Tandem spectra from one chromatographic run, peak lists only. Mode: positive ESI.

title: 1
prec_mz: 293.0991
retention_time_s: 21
masses: [247.0875,160.0572,132.0631,114.0534,104.0699,102.0530,88.0378,86.0596,74.0600,60.0466,56.0511]
heights: [72,999,564,55,11,19,31,42,26,10,12]

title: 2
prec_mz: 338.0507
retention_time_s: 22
masses: [338.0547,321.2224,321.1754,303.2094,293.0971,285.0466,283.0487,265.0927,232.0424,230.0481,196.0663,194.0688,179.0394,177.0421,141.0654,105.0906,88.0645,71.0384]
heights: [100,96,43,41,44,319,69,44,127,52,44,59,931,999,49,46,129,174]

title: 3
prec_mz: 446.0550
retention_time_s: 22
masses: [446.0484,444.0565,429.2320,340.0466,338.0493,331.0507,287.0537,285.0446,249.0711,234.0340,232.0407,230.0508,196.0723,191.0863,179.0405,177.1093,177.0422,71.0390]
heights: [157,137,590,779,619,119,337,773,103,141,231,141,98,135,999,111,578,140]

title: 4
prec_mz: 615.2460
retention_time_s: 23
masses: [615.2477,597.2310,555.0543,532.9792,524.2037,517.1924,516.8375,474.8268,451.0744,450.9763,368.9039,315.1279,299.1342,294.8781,292.8754,286.9720,204.9677,112.8950]
heights: [999,156,32,79,44,32,34,46,46,69,34,38,32,62,49,101,33,41]

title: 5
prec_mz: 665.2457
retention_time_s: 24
masses: [605.2285,582.8884,564.9286,529.2001,500.8639,484.9244,468.9356,466.9587,330.9645,302.9407,294.8714,292.8750,276.9026,270.8307,218.9410,166.9501,136.9425,112.8946]
heights: [999,381,704,613,663,609,385,619,782,635,562,777,601,411,482,512,446,515]

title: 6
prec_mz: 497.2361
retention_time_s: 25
masses: [497.2357,414.9000,398.9236,332.8938,316.9203,300.9464,234.9167,218.9427,202.9673,136.9398]
heights: [999,89,349,246,952,329,519,715,11,967]

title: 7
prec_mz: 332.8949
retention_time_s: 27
masses: [332.8944,234.9177,136.9406]
heights: [261,603,999]

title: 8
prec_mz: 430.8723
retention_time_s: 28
masses: [430.8729,332.8958,234.9177,136.9400]
heights: [252,868,999,826]

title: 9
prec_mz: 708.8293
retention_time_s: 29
masses: [708.8361,648.7993,626.8242,610.9817,610.8531,529.0416,528.8487,512.8763,510.9365,453.1709,430.8710,414.9003,332.8946,316.9231,283.0507,234.9172,218.9420,136.9403]
heights: [930,57,40,38,999,40,159,775,51,37,83,371,556,482,56,463,146,184]

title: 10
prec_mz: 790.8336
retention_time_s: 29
masses: [790.8336,692.9609,692.8727,692.8488,692.7751,610.8548,610.8228,594.8774,512.8745,496.9013,414.8939,398.9320,332.8935,316.9193,300.9489,234.9164,218.9438,136.9401]
heights: [999,113,70,220,78,537,63,567,424,293,256,73,337,504,94,221,144,85]

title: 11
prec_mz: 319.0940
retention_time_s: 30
masses: [319.0986,274.9105,237.0526,236.9156,234.9155,233.0365,221.0350,220.9411,220.9025,218.9442,176.9338,176.8746,160.9032,138.9939,138.9387,136.9402,122.9250,94.9310]
heights: [999,53,6,61,31,13,31,120,23,55,12,16,6,6,197,183,14,33]

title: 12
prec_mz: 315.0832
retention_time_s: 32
masses: [315.0805,298.1690,298.1179,297.1694,297.1244,287.1419,280.1932,255.1288,255.1220,243.1113,233.0308,214.1065,211.1111,178.8707,159.0683,139.0705,119.0878,59.0624]
heights: [999,115,66,49,33,129,95,30,76,74,65,42,55,38,54,45,52,74]

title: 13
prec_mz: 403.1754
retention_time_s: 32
masses: [387.1829,385.1946,385.1699,368.1750,343.0648,321.0998,320.9323,305.1751,305.0953,283.1179,267.1187,265.1055,176.8736,152.1049,147.0665,129.0555,119.0490,59.0626]
heights: [106,155,122,92,194,67,89,132,106,999,141,335,79,98,142,63,931,66]

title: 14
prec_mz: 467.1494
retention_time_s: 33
masses: [467.1461,450.3203,450.1533,449.3554,432.2979,428.9376,414.3037,407.1618,407.0273,406.9555,394.0841,393.0975,393.0727,385.1514,369.1815,339.2681,338.0269,337.0251]
heights: [999,83,90,37,21,22,131,31,15,115,106,21,22,15,16,21,21,20]

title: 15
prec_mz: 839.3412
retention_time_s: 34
masses: [839.3386,453.1660,425.1353]
heights: [144,999,315]

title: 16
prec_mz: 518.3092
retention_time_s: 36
masses: [501.3810,501.3444,483.3656,483.3323,477.1308,465.2891,455.3297,415.2104,318.1136,289.2764,157.0874,119.0773,115.0840,104.1068,104.0755,103.1316,103.0834,102.1288]
heights: [83,186,122,91,283,60,59,123,66,94,46,71,45,999,47,289,111,640]

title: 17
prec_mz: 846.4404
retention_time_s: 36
masses: [846.4406,432.2366,415.2100,413.8946,397.1994,295.1151,281.1372,135.0797,119.0852]
heights: [231,501,999,11,24,24,80,34,109]

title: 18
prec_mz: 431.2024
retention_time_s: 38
masses: [415.2099,414.1920,413.3036,413.1984,413.1703,395.2912,377.2837,367.3030,297.1339,279.1219,269.1939,151.0774,147.0637,135.0816,133.0638,129.0511,119.0857,105.0695]
heights: [194,69,177,63,36,298,89,112,999,245,44,54,36,41,973,37,106,44]

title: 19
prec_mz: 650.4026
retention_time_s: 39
masses: [650.4052,454.1597,415.2120,281.1397,219.1736,203.1418,135.0785,119.0846]
heights: [999,8,121,7,576,13,10,38]

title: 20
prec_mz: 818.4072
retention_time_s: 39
masses: [818.4137,455.1670,454.1674,432.2357,415.2116,404.2072,397.2005,387.1822,331.1303,295.1169,281.1369,267.1194,135.0809,119.0849]
heights: [443,10,10,549,999,122,14,244,10,15,45,10,24,89]

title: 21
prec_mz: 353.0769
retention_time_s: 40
masses: [353.0776,335.2518,335.2064,317.2474,317.2012,293.2410,293.1794,293.1071,293.0043,291.0355,249.0167,247.0398,211.0990,133.0998,123.0791,119.0870,105.0648,74.0975]
heights: [999,10,16,13,15,7,17,17,10,14,10,8,8,7,8,7,9,8]

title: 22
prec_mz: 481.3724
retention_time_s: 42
masses: [464.3495,464.1707,463.3485,446.3349,445.3177,428.3270,427.3086,421.2200,421.1458,418.3413,410.3104,408.1145,407.1055,400.3286,352.0419,339.2505,316.2325,287.1453]
heights: [295,106,105,345,67,178,50,999,50,39,95,36,46,78,37,61,39,86]

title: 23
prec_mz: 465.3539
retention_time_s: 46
masses: [465.3587,448.2043,447.3463,447.2108,430.3182,429.3347,416.2166,411.3332,405.1449,401.3368,392.1693,392.1090,391.1347,383.3096,354.1891,335.0522,315.2320,165.0327]
heights: [317,999,248,51,35,163,35,44,29,79,24,95,29,27,102,26,26,33]

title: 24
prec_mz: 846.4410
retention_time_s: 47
masses: [846.4412,432.2376,415.2110,397.1988,295.1181,281.1385,135.0801,119.0854]
heights: [165,329,999,20,15,65,25,87]

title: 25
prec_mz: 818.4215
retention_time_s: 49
masses: [818.4219,801.3976,453.1687,432.2399,415.2105,404.2195,397.1971,387.1924,331.1307,281.1350,135.0798,119.0859]
heights: [395,45,11,204,487,283,11,999,104,32,11,44]

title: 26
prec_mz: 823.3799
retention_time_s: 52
masses: [823.3714,455.1635,454.1714,453.1644,439.2000,438.1963,437.1911,415.2107,409.1720,408.1793,407.1799]
heights: [791,138,53,108,37,76,999,13,280,35,42]

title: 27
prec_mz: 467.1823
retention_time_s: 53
masses: [467.1818,450.1518,449.3578,449.1497,431.3538,413.3395,407.1462,403.3575,403.3423,395.3283,394.0895,393.0839,389.3405,387.3164,338.0275,337.0415,337.0232,71.0617]
heights: [999,157,54,7,63,34,8,10,13,10,105,46,7,7,35,8,20,19]

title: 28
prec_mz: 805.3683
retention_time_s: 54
masses: [805.3690,471.1303,453.1723,437.1931,421.2171,407.1808,391.1719,301.1388]
heights: [436,11,11,999,18,18,144,16]

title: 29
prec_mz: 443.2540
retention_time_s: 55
masses: [443.2560,425.3747,425.3542,425.2839,408.2987,407.3481,398.1956,390.3045,389.3435,348.2562,309.1679,301.1427,165.1225,147.1168,135.0820,120.0847,119.0870,59.0621]
heights: [999,9,12,7,8,42,14,10,108,6,6,19,8,26,14,10,59,237]

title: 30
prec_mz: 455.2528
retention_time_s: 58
masses: [455.2530,453.7351,59.0622]
heights: [999,7,180]

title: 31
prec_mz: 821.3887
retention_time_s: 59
masses: [821.3867,803.4530,785.4030,543.1580,487.1041,479.2418,479.2196,453.1683,449.1425,437.1920,435.1636,423.1523,422.2101,407.1834,407.1184,317.1041]
heights: [767,33,30,128,22,73,22,329,12,936,17,132,13,999,36,13]

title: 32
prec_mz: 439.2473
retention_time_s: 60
masses: [439.2459,421.3250,403.3094,385.3086,379.0816,375.3268,367.3031,339.3096,325.2450,319.1496,305.1767,261.1120,133.0650,129.0551,119.0865,111.0442,101.1140,91.0505]
heights: [658,43,28,62,27,41,54,52,51,63,229,697,194,40,999,30,28,54]

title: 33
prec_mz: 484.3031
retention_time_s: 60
masses: [484.3046,467.3727,449.3643,431.3529,421.3734,413.3405,403.3582,389.3406,385.3533,377.3249,371.3349,333.2782,327.2052,317.2448,301.2435,279.2301,100.1138,88.1123]
heights: [999,796,512,717,31,414,492,109,29,29,29,29,60,30,28,32,44,394]

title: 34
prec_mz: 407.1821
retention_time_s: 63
masses: [407.1777,347.1449,347.0211,346.0173,301.1508,301.1378,251.2010,133.0681,129.1013,129.0521]
heights: [999,19,19,9,8,16,10,12,11,5]

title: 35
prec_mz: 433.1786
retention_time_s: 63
masses: [416.2121,415.3097,415.2111,392.1679,296.1233,282.1411,281.1372,244.9964,147.0740,147.0603,136.0832,135.0909,135.0788,133.0643,130.0585,129.0533,120.0893,119.0850]
heights: [999,23,72,174,23,86,64,14,14,22,85,27,102,33,15,20,147,293]

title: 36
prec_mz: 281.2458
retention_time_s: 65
masses: [281.2494,263.2502,263.2355,245.2189,225.1098,207.0936,206.0900,205.0818,151.0283,150.0266,149.0227,141.1234,122.0319,121.0273,109.1056,83.0879,57.0699,55.0544]
heights: [219,31,47,46,39,190,142,37,999,844,608,35,49,31,34,29,39,34]

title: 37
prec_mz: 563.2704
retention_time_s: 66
masses: [563.2708,561.5089,546.2544,545.4234,505.3222,503.3346,503.2952,503.2262,501.0970,483.3880,475.2551,419.1738,285.1675,268.1816,267.1673,219.1747,195.0718,59.0623]
heights: [999,13,8,8,7,12,55,35,10,7,7,9,39,12,14,6,6,77]

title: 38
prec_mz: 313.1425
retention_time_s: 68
masses: [313.1414,296.2645,296.2415,278.2445,253.1315,239.0719,215.1472,205.0863,159.0740,149.0241,121.0284,95.0896,91.0564,88.1138,65.0431,59.0623]
heights: [494,10,16,20,24,47,22,298,11,999,28,15,759,11,24,12]

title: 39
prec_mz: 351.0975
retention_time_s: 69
masses: [351.1010,333.2879,333.2312,319.2221,291.2210,291.1663,251.1761,217.1226,201.1286,181.1104,143.0876,133.0610,131.0890]
heights: [999,9,9,157,16,74,8,7,48,26,11,58,16]

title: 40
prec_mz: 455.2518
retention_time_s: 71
masses: [455.2570,438.3352,437.3591,420.3401,419.3517,401.3483,395.3696,395.0960,391.3554,377.3309,177.1395,119.0828,59.0623]
heights: [999,22,17,33,44,55,11,16,39,8,7,39,356]

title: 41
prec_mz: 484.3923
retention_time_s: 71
masses: [484.3860,467.3744,449.3627,431.3503,421.3717,413.3539,413.3343,403.3568,395.3372,389.3431,385.3407,337.2351,319.2662,291.2255,231.2123,133.0868,119.0856,88.1125]
heights: [999,955,543,573,167,80,138,359,38,51,47,42,54,48,41,49,38,99]

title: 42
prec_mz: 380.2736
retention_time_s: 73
masses: [380.2715,363.2997,346.0102,345.1903,338.9647,279.1571,279.0956,264.2813,251.0852,251.0461,195.1228,152.0585,149.0308,149.0195,102.1277,102.0959,100.1154,60.0840]
heights: [307,60,37,39,19,57,13,30,21,107,15,13,13,63,999,16,24,30]

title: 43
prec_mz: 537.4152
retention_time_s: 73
masses: [537.4083,520.4124,520.2357,519.4017,502.3936,501.3990,484.3982,483.3782,466.3822,465.3859,450.1506,449.1536,400.1805,394.0867,389.3423,341.2553,293.2475,223.1672]
heights: [999,120,240,366,270,172,52,104,132,52,60,39,47,49,66,41,47,41]

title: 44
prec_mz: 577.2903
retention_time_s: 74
masses: [577.2914,560.4062,560.3804,559.3759,559.3425,559.3091,519.3286,517.3531,517.2600,476.3116,419.1787,398.2804,299.1985,59.0622]
heights: [999,18,18,72,12,30,104,17,17,22,10,15,9,103]

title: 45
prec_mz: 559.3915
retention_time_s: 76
masses: [559.3928,557.5864,523.4548,500.2220,499.2296,499.1993,338.2706,162.9556,104.1079]
heights: [999,13,12,364,62,15,19,50,28]

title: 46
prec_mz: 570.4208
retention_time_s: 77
masses: [570.4149,568.5916,553.3955,552.3320,517.3840,512.3409,227.2008,186.0739,185.0765,184.0726,125.0017,104.1088]
heights: [999,27,251,209,19,30,487,54,114,488,22,56]

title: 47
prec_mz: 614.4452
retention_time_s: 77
masses: [614.4446,612.5249,597.4146,597.2224,597.1723,596.4258,583.3007,579.4348,558.2935,555.1581,516.3058,359.2930,336.1315,335.1415,335.1243,315.2462,227.2001,133.0842]
heights: [999,7,160,9,19,9,9,8,6,18,15,10,12,6,9,6,312,16]

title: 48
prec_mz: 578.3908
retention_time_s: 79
masses: [578.3873,561.2714,520.3375,502.3259,451.1625,184.0724,104.1075]
heights: [160,11,999,68,14,152,18]

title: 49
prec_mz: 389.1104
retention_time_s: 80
masses: [389.1119,372.3166,371.0980,355.0688,297.0856,281.0519,267.0015,265.0175,248.9854,225.0416,223.0636,207.0328,191.0125,190.9991,149.0446,111.0891,101.0644,59.0626]
heights: [133,142,212,208,408,709,120,45,116,55,999,709,51,38,263,48,46,49]

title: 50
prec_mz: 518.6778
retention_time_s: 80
masses: [516.2968,502.2972,501.4019,500.3332,494.3109,483.3745,483.3174,459.2457,459.2357,456.1968,455.1895,441.3166,415.2276,381.2952,184.0731,159.0659,104.1052,88.1117]
heights: [157,77,116,231,115,177,215,378,98,98,208,121,164,239,999,234,274,127]

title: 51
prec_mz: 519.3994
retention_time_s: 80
masses: [519.3995,502.3233,502.2419,501.3945,484.2873,483.3865,465.3895,465.3671,459.2285,441.2751,405.2864,403.3694,403.3489,398.9811,385.3400,381.2752,185.0767,184.0735]
heights: [999,97,62,770,85,72,101,154,47,46,67,67,105,44,43,43,56,249]

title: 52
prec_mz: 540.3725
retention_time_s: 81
masses: [523.4152,522.4213,520.3430,510.7707,505.4355,505.4211,505.3967,504.4019,503.3444,486.4067,482.3258,479.1933,479.1703,469.3647,464.3232,459.3858,184.0751,104.1081]
heights: [107,191,41,28,40,26,60,59,40,52,999,124,43,43,68,29,100,52]

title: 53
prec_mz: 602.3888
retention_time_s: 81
masses: [602.3918,544.3408,526.3281,184.0738,104.1084]
heights: [169,999,59,99,22]

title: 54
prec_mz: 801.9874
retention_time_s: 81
masses: [801.9773,783.4000,742.2706,566.3290,558.2958,544.3455,544.3157,543.3206,542.3231,520.3600,520.3307,484.2422,483.2513]
heights: [335,15,20,17,50,50,19,85,999,68,36,48,203]

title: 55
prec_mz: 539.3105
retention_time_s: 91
masses: [539.3134,522.4213,521.4185,504.4133,503.4078,502.3273,486.4035,485.3976,468.3922,467.3877,457.4055,405.3727,393.3725,391.3581,379.2838,343.2620,263.2351,223.1689]
heights: [409,168,999,187,381,29,60,97,49,90,32,48,34,135,48,47,27,35]

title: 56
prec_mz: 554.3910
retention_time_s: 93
masses: [554.3915,519.4024,496.3387,478.3303,184.0730]
heights: [158,11,999,50,349]

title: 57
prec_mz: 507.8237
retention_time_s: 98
masses: [507.8281,498.8135,497.3409,496.3381,491.3710,479.3327,478.3342,478.2958,463.2874,462.2886,460.2495,459.2512,342.1862,313.2704,184.0731,146.9842,104.1081,86.0984]
heights: [999,55,471,625,41,255,148,51,74,209,146,188,40,66,243,53,219,58]

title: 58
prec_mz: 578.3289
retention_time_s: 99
masses: [578.3228,526.3010,520.3409,519.2533,518.3203,518.2942,502.3416,502.3205,475.2440,462.2843,459.2682,459.2314,403.2103,313.2843,221.0107,203.0107,184.0747,104.1075]
heights: [999,32,537,45,134,34,39,22,28,81,20,31,18,16,24,16,63,127]

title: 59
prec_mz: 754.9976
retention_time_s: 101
masses: [754.9874,701.3726,599.4500,519.3203,518.3187,507.3131,497.3416,496.3379,494.7557,478.3235,460.2566,459.2473,386.0638,313.2703,184.0727,104.1077]
heights: [739,19,15,61,999,24,52,799,11,92,13,166,15,15,72,59]

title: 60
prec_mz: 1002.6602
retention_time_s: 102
masses: [1002.6560,999.4464,992.6744,991.6729,754.9901,534.2985,518.3207,510.3549,497.3386,496.3375,478.3307,104.1076]
heights: [999,6,26,184,9,6,28,9,6,60,6,5]

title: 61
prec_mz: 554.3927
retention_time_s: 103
masses: [554.3926,496.3396,478.3287,184.0736,104.1078]
heights: [127,999,89,130,30]

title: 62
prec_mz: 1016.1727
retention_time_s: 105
masses: [1016.1647,1014.6568,1013.6458,992.6699,991.6789,522.3557,521.3319,520.3294,519.3254,518.3187,510.3507,497.3441,496.3387,461.2549,460.2491,459.2468,184.0728,104.1080]
heights: [999,54,40,38,38,8,11,34,34,36,5,14,40,6,11,8,6,5]

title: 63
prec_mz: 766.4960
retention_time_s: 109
masses: [766.5066,749.4864,708.4659,707.3676,706.4530,686.5593,686.5236,583.3595,545.3564,544.3439,519.3232,518.3228,496.3351,488.2163,488.1961,460.2534,459.2487,104.1080]
heights: [756,38,54,110,44,55,71,47,44,47,293,999,92,55,45,86,175,41]

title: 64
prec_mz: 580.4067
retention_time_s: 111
masses: [580.4074,522.3558,504.3441,302.1444,301.1430,184.0736,104.1072]
heights: [196,999,56,11,13,101,18]

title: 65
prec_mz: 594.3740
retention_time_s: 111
masses: [594.3694,592.4943,576.4735,559.4678,558.4704,558.4501,535.2807,534.2874,522.3564,496.3380,478.2571,431.1858,419.1877,184.0739,104.1082]
heights: [999,8,27,28,14,7,127,23,8,5,18,7,7,160,18]

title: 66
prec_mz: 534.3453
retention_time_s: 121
masses: [534.3412,517.3896,517.3575,517.2609,516.3297,475.2678,474.2675,473.7655,439.1328,433.1584,383.2022,377.0947,329.3049,146.9833,119.0840,105.1097,104.1068,86.0957]
heights: [999,11,11,67,6,397,73,10,7,30,14,8,11,11,15,9,54,7]

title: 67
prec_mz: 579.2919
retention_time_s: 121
masses: [579.2985,561.4827,521.3304,491.2276,301.1401,300.2879,300.1878,283.2815,88.1127,59.0627]
heights: [561,36,11,12,999,14,10,15,14,37]

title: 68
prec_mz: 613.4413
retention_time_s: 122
masses: [613.4440,596.5325,596.4946,595.4812,578.4876,577.4915,560.4772,554.3102,542.4575,436.3630,436.3463,392.3589,376.3659,335.2598,335.2268,335.1233,279.2291,125.1074]
heights: [999,17,145,19,483,29,141,11,24,16,12,31,12,16,30,84,11,12]

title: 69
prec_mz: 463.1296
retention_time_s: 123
masses: [463.1313,446.1133,371.1192,371.1007,355.0984,355.0734,341.0312,341.0130,297.0844,281.0499,267.0013,265.0155,248.9804,223.0644,207.0451,207.0301,167.0603,147.0656]
heights: [272,84,99,398,126,384,74,74,615,999,261,87,147,869,112,388,69,97]

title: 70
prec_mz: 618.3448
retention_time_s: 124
masses: [558.3564,533.3423,531.2736,411.1707,119.0869,88.1124,88.0786]
heights: [46,55,200,49,48,999,55]

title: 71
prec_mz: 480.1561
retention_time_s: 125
masses: [480.1567,463.1324,462.2960,445.1199,371.1010,355.0719,339.2888,297.0836,281.0518,266.9966,240.1004,223.0627,207.0327,184.0708,181.0252,149.0443,124.9998,104.1080]
heights: [152,505,105,149,352,300,207,435,999,117,135,700,383,145,134,112,124,137]

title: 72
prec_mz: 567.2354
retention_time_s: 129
masses: [567.2391,549.4446,532.4469,531.4333,526.2306,514.4136,509.3974,104.1137,59.0625]
heights: [999,14,37,10,23,7,25,6,141]

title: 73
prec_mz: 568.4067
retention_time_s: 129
masses: [568.4034,551.4577,551.2657,533.4475,515.4501,510.3576,492.3442,471.1370,184.0733,104.1083,59.0641]
heights: [176,16,11,25,13,999,72,13,192,20,13]

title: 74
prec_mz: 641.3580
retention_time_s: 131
masses: [639.3746,624.4592,581.4324,581.3946,581.3559,581.3314,531.2756,502.1835,300.2049,153.1354,119.0862,111.0910]
heights: [123,228,59,234,88,73,112,27,21,158,20,999]

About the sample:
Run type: standard
Method: QTOF positive mode
Material: pooled human plasma standard
Data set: Metabolomics Workbench ST000722 - GNPS - Metabolomics of Diapause in Aedes albopictus
